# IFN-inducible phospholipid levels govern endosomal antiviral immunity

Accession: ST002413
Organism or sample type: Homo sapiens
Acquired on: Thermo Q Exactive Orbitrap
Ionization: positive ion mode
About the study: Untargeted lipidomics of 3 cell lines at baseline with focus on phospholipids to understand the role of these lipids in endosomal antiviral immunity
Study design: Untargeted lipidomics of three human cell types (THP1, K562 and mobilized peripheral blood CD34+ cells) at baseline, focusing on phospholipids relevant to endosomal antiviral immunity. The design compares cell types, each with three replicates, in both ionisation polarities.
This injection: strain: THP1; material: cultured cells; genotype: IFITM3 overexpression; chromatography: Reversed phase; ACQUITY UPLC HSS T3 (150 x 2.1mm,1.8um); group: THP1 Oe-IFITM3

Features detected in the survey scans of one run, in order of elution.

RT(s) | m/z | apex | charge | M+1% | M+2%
806 | 126.985 | 7.7e4 | - | - | -
806 | 180.011 | 7.6e4 | - | - | -
806 | 273.057 | 7.6e4 | - | - | -
806 | 159.010 | 7.3e4 | - | - | -
806 | 305.059 | 7.3e4 | - | - | -
806 | 129.102 | 7.0e4 | - | - | -
806 | 275.054 | 6.9e4 | - | - | -
806 | 360.362 | 6.5e4 | - | - | -
806 | 182.992 | 6.2e4 | - | - | -
806 | 277.092 | 6.2e4 | - | - | -
806 | 270.058 | 5.7e4 | - | - | -
806 | 164.016 | 5.5e4 | - | - | -
806 | 243.986 | 5.2e4 | - | - | -
806 | 158.022 | 5.1e4 | - | - | -
806 | 279.087 | 5.0e4 | - | - | -
806 | 224.019 | 4.9e4 | - | - | -
806 | 221.233 | 4.8e4 | - | - | -
806 | 182.008 | 4.8e4 | - | - | -
806 | 161.983 | 4.7e4 | - | - | -
806 | 226.017 | 4.6e4 | - | - | -
806 | 354.121 | 4.5e4 | - | - | -
806 | 488.325 | 4.2e4 | - | - | -
806 | 298.347 | 4.0e4 | - | - | -
806 | 206.970 | 3.8e4 | - | - | -
806 | 165.013 | 3.8e4 | - | - | -
806 | 143.118 | 3.5e4 | - | - | -
806 | 175.015 | 3.1e4 | - | - | -
806 | 277.052 | 3.0e4 | - | - | -
806 | 199.104 | 3.0e4 | - | - | -
806 | 286.957 | 2.7e4 | - | - | -
806 | 761.587 | 2.5e4 | - | - | -
806 | 429.273 | 2.1e4 | - | - | -
807 | 222.058 | 2.8e5 | - | - | -
807 | 190.012 | 2.6e5 | - | - | -
807 | 292.105 | 2.4e5 | - | - | -
807 | 217.026 | 2.1e5 | - | - | -
807 | 173.033 | 2.0e5 | - | - | -
807 | 175.049 | 1.8e5 | - | - | -
807 | 231.039 | 1.7e5 | - | - | -
807 | 231.075 | 1.7e5 | - | - | -
807 | 158.012 | 1.7e5 | - | - | -
807 | 250.061 | 1.6e5 | - | - | -
807 | 289.128 | 1.6e5 | - | - | -
807 | 393.253 | 1.4e5 | - | - | -
807 | 178.050 | 1.4e5 | - | - | -
807 | 185.201 | 1.4e5 | - | - | -
807 | 235.250 | 1.3e5 | - | - | -
807 | 368.425 | 1.3e5 | 1 | 26 | -
807 | 171.186 | 1.3e5 | - | - | -
807 | 201.033 | 1.3e5 | - | - | -
807 | 179.048 | 1.2e5 | - | - | -
807 | 232.037 | 1.2e5 | - | - | -
807 | 214.049 | 1.2e5 | - | - | -
807 | 258.089 | 1.1e5 | - | - | -
807 | 216.028 | 1.1e5 | - | - | -
807 | 173.022 | 1.1e5 | - | - | -
807 | 192.007 | 1.1e5 | - | - | -
807 | 180.995 | 1.1e5 | - | - | -
807 | 156.007 | 1.1e5 | - | - | -
807 | 258.002 | 1.0e5 | - | - | -
807 | 257.004 | 1.0e5 | - | - | -
807 | 175.999 | 9.5e4 | - | - | -
807 | 254.983 | 9.2e4 | - | - | -
807 | 326.378 | 9.2e4 | - | - | -
807 | 232.073 | 9.2e4 | - | - | -
807 | 177.044 | 8.8e4 | - | - | -
807 | 175.029 | 8.6e4 | - | - | -
807 | 237.047 | 7.9e4 | - | - | -
807 | 290.125 | 7.4e4 | - | - | -
807 | 271.973 | 7.1e4 | - | - | -
807 | 262.998 | 6.9e4 | - | - | -
807 | 272.102 | 6.8e4 | - | - | -
807 | 275.115 | 6.6e4 | - | - | -
807 | 214.060 | 6.6e4 | - | - | -
807 | 291.107 | 6.6e4 | - | - | -
807 | 407.268 | 6.5e4 | - | - | -
807 | 163.997 | 6.4e4 | - | - | -
807 | 291.124 | 5.5e4 | - | - | -
807 | 172.976 | 5.3e4 | - | - | -
807 | 279.100 | 5.2e4 | - | - | -
807 | 135.003 | 4.8e4 | - | - | -
807 | 216.044 | 4.6e4 | - | - | -
807 | 251.035 | 4.5e4 | - | - | -
807 | 158.002 | 4.4e4 | - | - | -
807 | 190.159 | 4.3e4 | - | - | -
807 | 199.217 | 4.2e4 | - | - | -
807 | 166.979 | 4.1e4 | - | - | -
807 | 225.998 | 4.0e4 | - | - | -
807 | 218.024 | 3.9e4 | - | - | -
807 | 184.991 | 3.7e4 | - | - | -
807 | 284.095 | 3.6e4 | - | - | -
807 | 176.143 | 3.5e4 | - | - | -
807 | 412.321 | 3.4e4 | - | - | -
807 | 235.075 | 3.4e4 | - | - | -
807 | 347.959 | 3.2e4 | - | - | -
807 | 293.115 | 3.2e4 | - | - | -
807 | 252.065 | 3.0e4 | - | - | -
807 | 235.200 | 2.7e4 | - | - | -
807 | 375.394 | 2.0e4 | - | - | -
808 | 268.998 | 3.1e5 | - | - | -
808 | 226.023 | 2.9e5 | - | - | -
808 | 223.006 | 2.3e5 | - | - | -
808 | 208.991 | 2.3e5 | - | - | -
808 | 228.022 | 2.0e5 | - | - | -
808 | 338.161 | 1.9e5 | - | - | -
808 | 200.096 | 1.9e5 | - | - | -
808 | 181.015 | 1.8e5 | - | - | -
808 | 286.948 | 1.6e5 | - | - | -
808 | 163.968 | 1.5e5 | - | - | -
808 | 158.972 | 1.4e5 | - | - | -
808 | 161.014 | 1.4e5 | - | - | -
808 | 217.111 | 1.4e5 | - | - | -
808 | 225.003 | 1.3e5 | - | - | -
808 | 242.036 | 1.3e5 | - | - | -
808 | 455.276 | 1.2e5 | - | - | -
808 | 238.061 | 1.2e5 | - | - | -
808 | 344.985 | 1.1e5 | - | - | -
808 | 211.012 | 1.1e5 | - | - | -
808 | 250.251 | 1.1e5 | - | - | -
808 | 237.041 | 1.0e5 | - | - | -
808 | 441.261 | 9.5e4 | - | - | -
808 | 324.146 | 9.3e4 | - | - | -
808 | 352.177 | 9.3e4 | - | - | -
808 | 227.002 | 9.2e4 | - | - | -
808 | 165.965 | 9.0e4 | - | - | -
808 | 162.149 | 8.9e4 | - | - | -
808 | 288.945 | 8.2e4 | - | - | -
808 | 244.033 | 7.4e4 | - | - | -
808 | 243.056 | 7.2e4 | - | - | -
808 | 224.001 | 7.1e4 | - | - | -
808 | 183.010 | 6.9e4 | - | - | -
808 | 162.128 | 6.9e4 | - | - | -
808 | 290.943 | 6.3e4 | - | - | -
808 | 269.247 | 5.9e4 | - | - | -
808 | 157.170 | 5.8e4 | - | - | -
808 | 408.251 | 5.8e4 | - | - | -
808 | 246.033 | 5.6e4 | - | - | -
808 | 277.169 | 5.5e4 | - | - | -
808 | 143.981 | 5.3e4 | - | - | -
808 | 167.964 | 5.1e4 | - | - | -
808 | 245.054 | 4.2e4 | - | - | -
808 | 180.045 | 4.2e4 | - | - | -
808 | 260.081 | 4.1e4 | - | - | -
808 | 351.002 | 3.9e4 | - | - | -
808 | 360.150 | 3.9e4 | - | - | -
808 | 148.112 | 3.9e4 | - | - | -
808 | 355.690 | 3.8e4 | - | - | -
808 | 181.979 | 3.6e4 | - | - | -
808 | 291.191 | 3.6e4 | - | - | -
808 | 299.009 | 3.5e4 | - | - | -
808 | 178.003 | 2.7e4 | - | - | -
808 | 418.989 | 2.0e4 | - | - | -
808 | 218.032 | 2.5e5 | - | - | -
808 | 281.952 | 2.5e5 | - | - | -
808 | 218.010 | 2.4e5 | - | - | -
808 | 262.982 | 2.2e5 | - | - | -
808 | 181.028 | 2.0e5 | - | - | -
808 | 186.995 | 1.9e5 | - | - | -
808 | 280.954 | 1.8e5 | - | - | -
808 | 241.036 | 1.8e5 | - | - | -
808 | 260.117 | 1.7e5 | - | - | -
808 | 203.113 | 1.5e5 | - | - | -
808 | 236.236 | 1.4e5 | - | - | -
808 | 218.070 | 1.3e5 | - | - | -
808 | 219.127 | 1.1e5 | - | - | -
808 | 202.092 | 1.1e5 | - | - | -
808 | 363.955 | 1.1e5 | - | - | -
808 | 240.975 | 1.0e5 | - | - | -
808 | 279.148 | 1.0e5 | - | - | -
808 | 217.012 | 1.0e5 | - | - | -
808 | 220.028 | 9.6e4 | - | - | -
808 | 260.153 | 9.0e4 | - | - | -
808 | 164.128 | 8.6e4 | - | - | -
808 | 140.996 | 8.5e4 | - | - | -
808 | 362.957 | 8.3e4 | - | - | -
808 | 198.080 | 8.0e4 | - | - | -
808 | 159.033 | 7.8e4 | - | - | -
808 | 197.022 | 6.7e4 | - | - | -
808 | 263.171 | 6.4e4 | - | - | -
808 | 222.005 | 6.3e4 | - | - | -
808 | 216.053 | 6.2e4 | - | - | -
808 | 245.972 | 5.9e4 | - | - | -
808 | 239.978 | 5.7e4 | - | - | -
808 | 155.995 | 5.7e4 | - | - | -
808 | 157.975 | 5.7e4 | - | - | -
808 | 247.004 | 5.5e4 | - | - | -
808 | 176.983 | 5.4e4 | - | - | -
808 | 180.979 | 5.2e4 | - | - | -
808 | 175.001 | 5.1e4 | - | - | -
808 | 181.065 | 5.0e4 | - | - | -
808 | 279.185 | 4.9e4 | - | - | -
808 | 202.994 | 4.5e4 | - | - | -
808 | 260.006 | 4.3e4 | - | - | -
808 | 379.237 | 4.3e4 | - | - | -
808 | 262.150 | 4.1e4 | - | - | -
808 | 258.138 | 4.1e4 | - | - | -
808 | 158.049 | 3.8e4 | - | - | -
808 | 160.007 | 3.7e4 | - | - | -
808 | 1339.882 | 3.5e4 | 1 | 96 | -
808 | 815.699 | 3.5e4 | 1 | 60 | -
